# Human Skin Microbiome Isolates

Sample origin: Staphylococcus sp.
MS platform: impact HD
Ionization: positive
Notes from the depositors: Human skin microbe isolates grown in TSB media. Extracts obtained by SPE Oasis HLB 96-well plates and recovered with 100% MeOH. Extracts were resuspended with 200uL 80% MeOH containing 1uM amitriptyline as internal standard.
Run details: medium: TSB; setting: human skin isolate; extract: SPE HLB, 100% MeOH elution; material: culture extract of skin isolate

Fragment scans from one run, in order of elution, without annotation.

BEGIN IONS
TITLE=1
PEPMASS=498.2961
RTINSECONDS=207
171.1254 999
199.1229 960
342.1708 891
116.0397 864
455.2604 575
120.0503 498
245.1112 416
227.0840 378
427.2644 330
217.1142 300
226.1006 277
343.1736 250
195.0924 238
456.2631 213
197.1069 202
472.2874 189
86.0611 183
70.0265 177
END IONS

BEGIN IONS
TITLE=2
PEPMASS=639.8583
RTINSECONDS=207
245.0965 999
254.1334 260
583.3235 257
155.0558 240
353.2091 229
325.2125 209
452.2810 181
246.0995 148
424.2857 141
342.2277 129
455.2605 123
342.1700 120
226.1368 118
169.1095 118
211.1245 107
584.3271 100
183.1271 95
127.0572 79
END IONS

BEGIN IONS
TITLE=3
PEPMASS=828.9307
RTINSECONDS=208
341.1715 999
244.1124 261
673.3394 233
434.1972 207
342.1745 193
226.1002 175
526.2665 122
644.3402 106
645.3430 104
674.3423 97
531.2530 83
436.2498 72
323.1601 71
395.2213 70
406.2016 69
616.3453 61
488.2467 56
115.0555 54
END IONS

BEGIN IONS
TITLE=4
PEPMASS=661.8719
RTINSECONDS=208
245.0965 999
583.3226 195
397.2369 182
496.3096 174
246.0992 133
298.1639 116
455.2604 91
342.1705 86
584.3242 78
70.0266 62
497.3126 56
355.1524 52
296.1836 52
86.0606 51
360.1830 46
197.1077 45
398.2405 44
472.2874 41
END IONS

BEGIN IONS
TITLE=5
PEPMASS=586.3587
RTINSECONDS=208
263.1235 999
211.1242 496
183.1267 367
264.1268 200
586.3588 102
324.2166 99
70.0265 94
212.1276 76
86.0608 61
376.2151 56
184.1297 47
306.2052 43
245.1114 41
217.1144 39
473.2711 35
120.0505 30
325.2210 26
421.2753 23
END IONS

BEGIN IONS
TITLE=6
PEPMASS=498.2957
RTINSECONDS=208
171.1256 999
116.0400 985
342.1704 971
199.1234 829
120.0507 752
455.2609 572
245.1116 554
227.0847 470
427.2635 386
217.1149 346
197.1068 326
70.0265 296
86.0609 291
195.0913 286
226.1008 286
343.1741 268
456.2634 264
72.0424 221
END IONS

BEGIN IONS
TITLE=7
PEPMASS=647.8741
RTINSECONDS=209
360.1826 999
263.1238 619
361.1858 259
229.1369 143
211.1246 140
183.1273 120
541.2961 115
264.1271 109
197.1068 77
70.0267 74
523.2858 60
328.2128 57
440.2438 51
296.1840 48
312.1807 45
195.0920 41
86.0608 40
169.1092 40
END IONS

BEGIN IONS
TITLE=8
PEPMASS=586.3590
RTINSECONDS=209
263.1236 999
211.1245 485
183.1266 378
264.1266 197
70.0264 135
324.2163 88
586.3588 87
212.1272 79
86.0609 71
306.2048 51
376.2152 50
184.1300 48
473.2726 27
126.0255 27
217.1143 26
325.2184 25
120.0506 23
197.1072 21
END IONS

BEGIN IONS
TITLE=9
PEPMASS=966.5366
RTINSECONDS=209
360.1826 999
361.1856 228
508.2737 214
409.2018 142
263.1239 133
607.3446 97
509.2769 56
480.2780 46
381.2056 45
459.2554 36
608.3477 34
410.2052 30
362.1883 29
264.1273 21
169.1098 21
END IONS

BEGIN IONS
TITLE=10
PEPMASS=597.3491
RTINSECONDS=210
496.3097 999
397.2375 774
116.0398 662
342.1708 530
227.0848 517
226.1004 478
298.1638 466
455.2607 386
583.3231 353
497.3128 335
86.0609 300
297.1741 288
593.3658 263
242.1326 231
296.1833 228
398.2409 208
197.1074 193
101.0378 182
END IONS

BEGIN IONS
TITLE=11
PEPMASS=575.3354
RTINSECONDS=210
229.1366 999
116.0397 650
254.1339 641
155.0560 612
353.2087 553
325.2114 522
452.2814 431
455.2600 410
342.1709 394
226.1010 353
227.0850 352
424.2859 299
226.1371 288
120.0505 279
169.1093 271
86.0607 266
70.0264 212
245.1121 196
END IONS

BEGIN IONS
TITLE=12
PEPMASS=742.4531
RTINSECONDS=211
211.1245 999
441.3016 874
183.1268 810
155.0560 512
324.2169 446
742.4526 389
231.1527 336
625.3714 321
512.2840 299
399.1954 295
484.2881 267
284.1255 266
442.3051 262
302.1374 242
127.0575 206
597.3759 183
371.2004 161
626.3749 151
END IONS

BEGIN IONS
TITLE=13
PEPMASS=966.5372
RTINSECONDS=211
360.1827 999
361.1856 224
508.2738 222
409.2016 158
263.1239 142
607.3449 92
509.2768 61
480.2782 52
381.2056 51
459.2557 37
410.2050 33
608.3478 33
362.1883 29
169.1097 23
264.1269 22
310.1285 20
END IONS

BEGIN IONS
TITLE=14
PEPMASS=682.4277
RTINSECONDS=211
441.3015 999
231.1524 949
211.1246 896
185.1427 687
510.7997 666
183.1268 627
229.1365 599
324.2169 486
511.3015 481
567.3433 456
86.0609 396
245.1120 393
213.1401 378
567.8450 343
568.3478 310
455.2605 294
461.2644 258
623.8867 233
END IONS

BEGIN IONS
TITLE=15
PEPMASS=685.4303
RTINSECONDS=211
211.1247 999
183.1267 888
231.1521 685
185.1424 683
441.3016 554
86.0608 480
245.1118 443
510.7991 388
324.2166 388
213.1400 321
217.1144 290
511.3008 241
685.4286 214
70.0265 202
404.7195 201
455.2599 197
342.1718 194
461.2638 178
END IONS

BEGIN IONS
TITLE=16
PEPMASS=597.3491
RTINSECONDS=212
496.3099 999
116.0396 986
397.2375 855
342.1718 792
227.0844 714
455.2596 575
226.0997 560
298.1634 529
583.3236 505
86.0605 499
497.3119 422
197.1076 382
120.0504 375
70.0267 337
189.0642 320
169.1099 297
101.0375 282
297.1737 274
END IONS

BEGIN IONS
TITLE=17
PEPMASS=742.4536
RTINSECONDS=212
211.1247 999
183.1269 817
441.3019 798
155.0561 518
324.2171 439
742.4531 341
231.1526 331
625.3713 299
512.2841 285
399.1957 284
284.1259 272
484.2887 259
442.3052 245
302.1376 244
127.0576 201
597.3760 172
371.2007 161
245.1121 143
END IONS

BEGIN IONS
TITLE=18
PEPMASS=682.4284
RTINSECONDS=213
231.1523 999
510.7997 807
185.1427 803
229.1364 669
211.1247 606
511.3011 539
441.3016 529
86.0608 510
567.3432 499
183.1268 487
213.1400 437
567.8450 407
324.2174 306
461.2647 304
404.7193 263
462.2715 238
623.8867 228
568.3459 213
END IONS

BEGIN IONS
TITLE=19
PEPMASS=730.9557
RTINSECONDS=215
169.1097 999
197.1075 818
730.9545 515
615.8718 352
559.3281 332
616.3740 310
231.1522 280
559.8297 226
263.1229 221
310.2007 221
510.8012 192
672.4149 166
211.1246 159
70.0266 157
672.9164 150
441.3016 147
183.1270 144
511.3014 130
END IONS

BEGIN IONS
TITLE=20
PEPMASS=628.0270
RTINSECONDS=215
136.0478 999
292.1158 904
231.1526 587
181.0744 539
421.1655 414
86.0609 413
229.1368 389
169.1095 324
70.0267 230
183.1268 230
197.1074 228
275.0883 213
258.0929 165
293.1193 162
211.1250 144
187.0857 139
137.0510 110
118.0561 108
END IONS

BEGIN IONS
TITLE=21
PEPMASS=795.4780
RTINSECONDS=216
795.4785 999
231.1528 799
441.3017 555
211.1247 543
280.1516 539
183.1265 384
393.2409 382
86.0611 373
326.1601 365
439.2503 335
199.0871 316
308.1484 301
680.3931 296
680.8959 289
478.2617 286
227.0846 281
421.2381 275
209.0726 273
END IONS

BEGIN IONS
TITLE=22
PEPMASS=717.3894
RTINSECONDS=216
245.0969 999
409.2015 577
583.3234 560
508.2737 511
381.2057 274
584.3265 204
169.1096 200
310.1279 174
455.2606 172
509.2767 161
607.3448 153
480.2782 146
410.2046 142
342.1718 137
246.0999 133
682.3949 81
472.2886 78
555.3291 69
END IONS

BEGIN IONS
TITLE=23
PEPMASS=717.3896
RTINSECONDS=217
245.0965 999
409.2009 545
583.3233 464
508.2734 456
189.0653 284
381.2055 270
584.3228 213
169.1098 210
310.1276 178
455.2605 160
509.2775 151
607.3461 146
410.2050 133
246.0995 130
342.1718 122
480.2779 119
70.0264 81
120.0509 74
END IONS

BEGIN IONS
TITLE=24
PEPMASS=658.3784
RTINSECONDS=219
245.0970 999
583.3234 394
342.1708 237
455.2607 220
584.3255 141
246.1005 114
472.2875 104
70.0264 100
427.2646 98
120.0506 86
211.1244 85
217.1152 80
638.3530 76
169.1096 75
486.2669 73
555.3280 67
183.1266 66
195.0916 65
END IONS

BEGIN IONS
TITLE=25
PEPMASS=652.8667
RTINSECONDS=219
409.2014 999
508.2735 698
583.3226 683
381.2054 544
169.1097 516
455.2609 454
342.1711 419
116.0398 372
310.1276 368
584.3261 263
410.2047 238
480.2773 232
227.0845 230
509.2768 230
607.3447 208
245.1035 185
226.1002 179
427.2648 170
END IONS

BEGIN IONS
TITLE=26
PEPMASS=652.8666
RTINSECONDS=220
409.2010 999
583.3228 726
508.2734 721
169.1095 599
381.2054 563
455.2604 477
342.1715 453
310.1277 396
116.0397 392
410.2043 254
584.3242 250
227.0849 243
480.2774 228
509.2766 225
245.1055 221
427.2646 198
226.1001 194
197.1073 192
END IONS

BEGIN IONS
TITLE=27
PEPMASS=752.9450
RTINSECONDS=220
360.1825 999
263.1238 336
361.1853 256
264.1272 62
751.4388 51
638.3511 41
362.1882 37
459.2550 32
211.1243 30
126.0256 26
197.1073 25
195.0916 25
308.1849 24
183.1270 21
70.0264 21
537.2997 20
END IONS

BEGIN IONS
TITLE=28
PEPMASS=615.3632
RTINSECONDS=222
342.1711 999
116.0396 906
583.3234 906
455.2602 770
120.0509 497
227.0848 485
245.1111 483
217.1137 390
70.0267 388
427.2647 381
86.0610 357
211.1238 352
226.0995 334
584.3231 325
183.1264 303
343.1749 299
314.1743 289
195.0921 273
END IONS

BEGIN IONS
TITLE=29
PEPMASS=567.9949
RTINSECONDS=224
169.1095 999
437.1980 368
338.1243 367
409.2017 280
86.0610 273
197.1074 268
231.1525 251
510.7996 203
70.0266 196
183.1268 166
118.0561 157
511.3029 122
404.7213 112
170.1133 107
438.2014 101
461.2651 97
241.0649 92
410.2062 86
END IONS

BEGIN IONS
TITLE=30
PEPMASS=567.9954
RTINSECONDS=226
169.1098 999
437.1973 373
338.1246 366
86.0608 308
409.2019 280
231.1520 274
197.1079 273
70.0268 239
118.0562 167
510.8005 165
183.1274 152
511.3023 122
404.7207 122
211.1238 106
170.1130 99
438.1995 90
241.0644 84
339.1268 83
END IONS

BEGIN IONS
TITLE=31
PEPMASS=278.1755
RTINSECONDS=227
191.0636 999
233.1143 740
218.0896 701
117.0393 608
205.0804 559
105.0373 552
91.0196 440
155.0598 376
179.0620 353
203.0649 345
204.0719 335
178.0546 324
278.1754 323
192.0694 250
129.0409 242
193.0788 176
115.0231 138
217.0824 117
END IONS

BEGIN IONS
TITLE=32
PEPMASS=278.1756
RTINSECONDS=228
191.0637 999
233.1148 774
218.0898 722
117.0396 664
205.0805 570
105.0374 544
91.0195 436
155.0597 419
179.0623 355
204.0719 346
278.1757 345
203.0650 326
178.0547 322
129.0408 267
192.0694 256
193.0788 152
115.0231 137
217.0812 133
END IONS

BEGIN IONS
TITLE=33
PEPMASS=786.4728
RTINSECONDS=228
231.1523 999
441.3016 668
211.1243 578
183.1271 522
86.0607 488
478.2614 456
393.2418 420
421.2380 343
324.2164 335
566.3167 327
280.1521 267
614.8458 260
566.8188 242
615.3465 230
552.3190 213
671.8923 206
442.3053 176
70.0263 175
END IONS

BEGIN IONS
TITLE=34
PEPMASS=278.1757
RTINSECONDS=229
191.0636 999
218.0894 702
233.1143 702
117.0391 674
205.0805 568
105.0375 558
91.0194 516
155.0598 418
179.0619 345
204.0718 336
178.0549 331
203.0650 328
278.1759 327
192.0692 272
129.0411 221
115.0226 156
193.0787 141
217.0817 128
END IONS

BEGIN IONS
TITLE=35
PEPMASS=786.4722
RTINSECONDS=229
231.1527 999
441.3010 708
183.1263 673
211.1249 655
86.0608 585
393.2420 446
189.0654 420
478.2624 370
566.3181 343
70.0266 327
421.2397 318
324.2172 280
360.1819 249
280.1502 225
615.3472 224
614.8426 220
566.8188 214
263.1238 214
END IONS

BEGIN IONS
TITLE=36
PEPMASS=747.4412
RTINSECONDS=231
185.1425 999
189.0649 745
213.1400 732
86.0607 542
120.0505 383
668.3762 371
183.1267 339
745.9001 326
747.4424 315
360.1823 306
70.0266 293
211.1236 275
186.1005 226
444.2422 201
223.0884 200
263.1248 195
543.3113 194
129.0735 187
END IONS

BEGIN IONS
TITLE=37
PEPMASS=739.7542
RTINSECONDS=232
583.3234 999
189.0653 838
227.0839 610
263.1265 601
86.0610 549
150.0319 480
455.2591 417
489.2323 381
199.0864 381
584.3240 369
342.1711 350
718.3658 311
211.1233 307
70.0260 291
120.0508 282
340.1769 246
638.3500 239
183.1269 233
END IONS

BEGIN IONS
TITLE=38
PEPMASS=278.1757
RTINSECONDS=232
191.0633 999
218.0887 681
117.0388 631
105.0374 553
233.1141 534
205.0791 495
155.0599 417
204.0718 379
91.0198 377
178.0557 340
205.0559 321
179.0625 316
251.0658 313
192.0691 290
203.0637 278
278.1752 268
129.0414 222
193.0791 192
END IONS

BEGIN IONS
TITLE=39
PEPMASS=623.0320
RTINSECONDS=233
540.0038 999
623.0316 932
477.9851 382
558.0144 313
189.0652 285
393.9627 225
475.9884 211
455.9820 202
415.9654 142
413.9704 133
541.0058 107
331.9423 104
351.9498 96
289.9303 68
171.0524 59
457.9788 51
373.9554 49
318.1334 47
END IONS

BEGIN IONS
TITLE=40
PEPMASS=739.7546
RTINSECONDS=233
189.0649 999
583.3215 566
227.0849 531
263.1253 500
718.3651 422
86.0609 409
229.1363 300
736.4118 257
718.8653 256
455.2613 250
342.1708 238
584.3257 238
183.1273 235
211.1242 212
150.0323 205
70.0265 202
169.1094 186
190.0684 180
END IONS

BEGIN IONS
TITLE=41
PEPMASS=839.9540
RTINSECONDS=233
409.2009 999
508.2732 709
583.3207 446
189.0639 353
227.0833 349
381.2048 342
263.1246 334
607.3414 326
169.1106 274
360.1802 236
410.2042 230
480.2786 225
489.2360 199
310.1299 174
509.2767 151
155.0548 144
584.3182 143
437.1970 142
END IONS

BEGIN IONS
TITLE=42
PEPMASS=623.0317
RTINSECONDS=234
540.0029 999
623.0311 876
477.9848 403
558.0151 316
393.9628 222
475.9890 221
455.9824 189
413.9695 156
415.9655 141
189.0645 135
331.9426 131
351.9502 106
541.0053 97
289.9296 84
457.9773 67
353.9460 49
125.9617 48
287.9349 47
END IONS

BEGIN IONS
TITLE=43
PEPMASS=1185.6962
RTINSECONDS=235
1185.6953 999
789.4188 544
997.6161 470
601.3376 435
998.6169 332
790.4174 238
573.3367 225
884.5276 209
488.2457 209
714.4226 190
431.2227 175
827.5062 167
602.3401 145
318.1332 139
284.1819 137
189.0661 129
360.1803 104
969.6174 101
END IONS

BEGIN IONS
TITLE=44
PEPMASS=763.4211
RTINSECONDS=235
189.0647 999
360.1813 168
120.0508 147
86.0611 126
229.1373 114
190.0667 94
70.0262 88
263.1238 87
183.1272 72
211.1237 64
601.3364 63
171.0517 61
737.4233 58
136.0465 55
155.0562 50
227.0840 48
318.1316 47
86.0250 47
END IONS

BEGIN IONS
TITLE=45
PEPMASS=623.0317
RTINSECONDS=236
540.0037 999
623.0310 885
477.9848 372
558.0155 322
393.9627 233
475.9888 212
455.9818 191
413.9706 150
331.9436 138
415.9662 133
541.0047 97
351.9505 97
189.0651 89
289.9283 81
457.9789 68
290.9146 50
353.9468 49
269.9211 48
END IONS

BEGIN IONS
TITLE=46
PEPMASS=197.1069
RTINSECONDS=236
154.0474 999
124.0825 599
197.1068 536
98.0265 450
70.0264 388
169.1096 291
153.0365 184
141.1111 167
100.0421 135
72.0424 130
180.0838 93
137.0431 89
132.9294 74
98.9407 72
155.0504 56
111.9969 54
END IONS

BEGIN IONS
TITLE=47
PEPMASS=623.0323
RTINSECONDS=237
540.0038 999
623.0319 846
477.9845 397
189.0652 316
558.0150 315
393.9628 241
475.9893 239
455.9819 209
413.9706 156
415.9657 143
331.9438 129
351.9497 103
541.0052 97
289.9306 80
457.9778 65
353.9463 58
86.0610 52
171.0523 51
END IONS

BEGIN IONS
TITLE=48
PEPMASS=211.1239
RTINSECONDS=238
211.1241 999
154.0469 962
98.0263 674
70.0263 574
138.1001 556
183.1259 353
86.0610 238
114.0601 224
72.0067 165
185.0496 162
155.0544 123
153.0391 120
127.0599 107
130.9729 87
155.1310 85
194.0969 76
209.1066 75
167.0337 71
END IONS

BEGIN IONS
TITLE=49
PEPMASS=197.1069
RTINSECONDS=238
154.0478 999
98.0265 527
124.0814 413
70.0265 371
197.1073 292
169.1098 276
98.9407 225
153.0398 199
141.1128 149
111.9947 121
72.0431 92
155.0526 86
82.0273 76
100.0410 76
152.0789 71
132.9278 64
195.0938 62
137.0422 60
END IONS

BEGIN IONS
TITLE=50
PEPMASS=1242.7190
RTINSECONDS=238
1242.7218 999
789.4165 486
601.3331 470
1054.6315 338
790.4208 209
1055.6364 183
573.3402 178
602.3389 143
884.5341 138
771.4357 127
426.2987 124
488.2456 120
318.1349 105
941.5481 90
431.2282 88
189.0664 80
1056.6383 75
341.2112 69
END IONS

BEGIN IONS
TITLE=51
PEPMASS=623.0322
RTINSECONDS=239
540.0040 999
623.0311 815
477.9852 345
558.0157 306
393.9635 232
455.9826 205
475.9904 195
413.9704 146
415.9644 122
331.9424 122
351.9499 91
541.0060 90
189.0653 89
289.9292 64
457.9767 58
353.9451 52
273.1204 50
291.9257 45
END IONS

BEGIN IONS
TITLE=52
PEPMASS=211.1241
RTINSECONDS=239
154.0484 999
98.0262 809
138.0991 650
211.1238 622
70.0264 477
114.0595 369
183.1261 294
155.1281 250
86.0605 242
166.0953 118
153.0401 108
122.9940 93
99.0289 84
127.0596 79
112.9609 66
194.0938 63
113.0415 61
169.0503 61
END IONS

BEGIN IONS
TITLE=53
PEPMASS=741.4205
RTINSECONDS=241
283.0938 999
380.1518 904
255.0965 526
381.1546 239
493.2409 218
284.0970 189
227.0994 103
256.0998 100
465.2449 95
494.2438 85
231.1522 49
183.1265 41
382.1586 37
606.3281 36
285.0993 35
466.2465 35
211.1240 29
86.0609 25
END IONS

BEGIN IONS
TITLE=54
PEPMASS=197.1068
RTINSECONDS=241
154.0476 999
98.0262 443
70.0265 318
197.1056 316
124.0826 307
169.1090 192
153.0388 137
98.9419 104
125.0436 104
100.0420 98
72.0434 86
180.0776 76
155.0522 75
141.1114 69
116.9553 49
80.9989 48
107.0145 48
150.9415 46
END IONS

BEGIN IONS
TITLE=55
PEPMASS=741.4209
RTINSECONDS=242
283.0935 999
380.1520 716
255.0962 491
381.1548 180
284.0970 161
493.2403 148
227.0988 110
465.2432 72
256.0993 72
494.2459 59
183.1264 58
86.0609 57
129.0734 51
120.0515 50
263.1237 48
211.1240 44
155.0559 43
70.0262 42
END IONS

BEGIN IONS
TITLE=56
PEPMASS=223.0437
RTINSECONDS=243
208.9911 999
207.0119 604
190.9789 558
209.9923 130
169.0096 102
150.9981 88
130.9743 81
210.9887 77
208.0141 72
191.9775 63
91.0221 60
98.9401 49
214.9676 46
192.9783 45
73.0093 42
196.9516 35
148.9840 34
164.9613 34
END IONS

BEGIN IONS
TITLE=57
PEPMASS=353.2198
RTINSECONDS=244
353.2198 999
351.2026 303
193.0754 249
259.1530 158
335.2099 156
203.0852 134
110.0386 90
129.0763 67
120.0487 57
197.1086 55
69.0315 52
148.9829 52
107.0539 51
84.0463 49
175.0647 49
317.1559 47
157.0766 46
235.1539 45
END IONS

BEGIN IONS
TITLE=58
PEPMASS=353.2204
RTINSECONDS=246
353.2193 999
351.2052 364
335.2075 154
259.1527 116
130.9742 93
208.0928 86
84.0459 77
203.0838 75
254.1020 73
235.1516 62
193.0765 57
86.0253 48
110.0397 47
143.0573 46
185.1125 46
148.9856 44
175.0624 39
120.0514 36
END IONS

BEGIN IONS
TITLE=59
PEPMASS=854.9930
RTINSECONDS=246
437.1968 999
169.1091 838
328.1746 693
86.0605 685
231.1510 590
338.1230 477
409.2030 384
441.2977 373
550.2880 371
263.1238 357
211.1239 334
120.0497 331
183.1265 329
668.3749 302
438.1993 278
370.1656 268
442.3039 244
551.2937 238
END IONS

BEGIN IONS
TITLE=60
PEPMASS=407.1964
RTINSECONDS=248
407.1965 999
351.1311 108
120.0505 88
335.0501 72
263.0633 70
405.2173 62
70.0267 56
197.1047 54
129.0730 53
405.2559 51
105.0371 49
110.0392 45
211.1278 43
266.1440 41
231.1070 40
352.1371 40
317.1327 32
155.0578 31
END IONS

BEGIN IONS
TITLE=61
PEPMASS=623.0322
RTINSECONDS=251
540.0032 999
623.0310 911
477.9843 364
558.0153 305
393.9630 233
455.9818 202
475.9887 197
413.9694 135
415.9658 130
331.9420 118
541.0058 94
351.9493 83
289.9309 72
457.9781 68
290.9144 48
373.9539 47
395.9587 45
329.9460 44
END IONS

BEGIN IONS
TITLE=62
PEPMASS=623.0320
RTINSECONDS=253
540.0040 999
623.0314 918
477.9849 370
558.0153 333
393.9628 215
475.9896 202
455.9818 188
413.9705 149
415.9661 134
331.9425 111
541.0065 92
351.9504 77
289.9294 63
457.9769 54
353.9467 44
478.9815 44
329.9466 43
373.9552 42
END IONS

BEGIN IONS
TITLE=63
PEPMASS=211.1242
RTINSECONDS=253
154.0474 999
211.1231 688
138.0999 655
98.0266 488
114.0598 481
70.0265 462
183.1272 324
124.9614 256
142.9747 252
86.0606 216
178.9998 178
155.1292 161
160.9874 149
92.9845 141
122.0538 137
155.0518 119
153.0410 117
100.9571 109
END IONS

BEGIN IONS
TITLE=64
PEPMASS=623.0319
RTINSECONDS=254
540.0034 999
623.0317 928
477.9851 362
558.0144 298
393.9626 199
455.9821 199
475.9891 186
413.9693 136
415.9652 122
331.9420 109
541.0067 93
351.9498 81
289.9300 66
457.9775 56
269.9218 49
291.9246 45
395.9579 43
373.9553 42
END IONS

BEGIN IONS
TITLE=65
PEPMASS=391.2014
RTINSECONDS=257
391.2008 999
389.2129 110
148.9877 31
129.0727 30
84.0450 28
120.0508 21
373.1730 20
70.0265 20
231.1080 18
86.0622 17
123.0849 16
116.0383 14
195.0951 14
107.0526 14
157.9911 12
186.1031 12
110.0393 12
END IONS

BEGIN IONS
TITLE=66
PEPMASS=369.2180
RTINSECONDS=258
175.0879 999
221.0993 501
84.9920 265
161.0710 234
203.0854 204
351.2054 176
133.0717 165
147.0908 142
176.0925 138
222.1024 109
148.9872 83
193.1001 76
229.0394 66
165.0305 61
120.0502 57
130.9735 57
268.1214 56
133.0363 55
END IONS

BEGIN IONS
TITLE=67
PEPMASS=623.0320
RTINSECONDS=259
540.0035 999
623.0314 817
477.9850 405
558.0146 333
393.9630 245
475.9885 220
455.9833 209
413.9698 157
415.9660 149
331.9432 123
351.9499 92
541.0063 87
289.9302 82
457.9780 68
329.9483 52
353.9460 51
269.9223 51
125.9619 46
END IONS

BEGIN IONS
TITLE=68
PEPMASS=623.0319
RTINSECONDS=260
540.0034 999
623.0318 794
477.9843 408
558.0140 314
393.9627 247
475.9871 229
455.9825 213
413.9699 178
331.9427 148
415.9649 139
541.0055 99
289.9288 94
351.9495 94
457.9774 65
353.9466 61
290.9138 54
269.9229 49
373.9544 48
END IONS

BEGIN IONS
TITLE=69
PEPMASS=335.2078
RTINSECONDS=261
335.2078 999
333.1596 155
317.1961 98
130.9722 94
95.0542 85
133.0736 76
318.1985 64
202.0820 61
187.0090 61
116.9579 55
END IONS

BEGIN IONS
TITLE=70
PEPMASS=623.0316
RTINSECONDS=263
540.0039 999
623.0316 840
477.9849 382
558.0146 332
393.9636 247
475.9887 225
455.9825 215
413.9708 171
415.9654 158
331.9426 138
351.9500 100
541.0078 95
457.9779 80
289.9305 74
373.9557 58
290.9138 57
291.9246 52
269.9224 51
END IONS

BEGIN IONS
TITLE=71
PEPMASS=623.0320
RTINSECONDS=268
540.0034 999
623.0316 807
477.9848 406
558.0151 316
455.9821 232
393.9622 231
475.9902 219
413.9699 160
331.9424 138
415.9658 135
351.9490 97
541.0070 80
289.9294 77
457.9796 61
395.9574 47
269.9223 46
125.9622 45
353.9453 45
END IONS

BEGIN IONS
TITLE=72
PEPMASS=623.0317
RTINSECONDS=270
540.0039 999
623.0310 797
477.9855 393
558.0146 353
393.9629 259
475.9892 242
455.9829 195
413.9700 161
415.9662 140
331.9430 130
541.0074 112
351.9499 105
289.9289 76
457.9778 58
290.9131 56
395.9587 54
373.9564 53
353.9454 51
END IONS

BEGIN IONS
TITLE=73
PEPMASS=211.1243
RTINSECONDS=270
154.0475 999
98.0265 806
211.1243 772
138.0998 641
70.0269 519
114.0598 452
183.1270 252
155.1279 249
86.0610 186
153.0406 132
72.0058 81
130.9736 80
166.0957 75
127.0602 65
111.9949 64
140.1178 64
185.0480 55
155.0511 55
END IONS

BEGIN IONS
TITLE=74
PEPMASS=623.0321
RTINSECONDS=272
540.0040 999
623.0324 868
477.9850 430
558.0151 353
475.9909 255
393.9639 230
455.9830 202
413.9708 150
331.9435 140
415.9662 139
351.9498 117
541.0079 99
289.9292 72
457.9792 63
269.9218 53
395.9593 51
290.9138 51
291.9258 48
END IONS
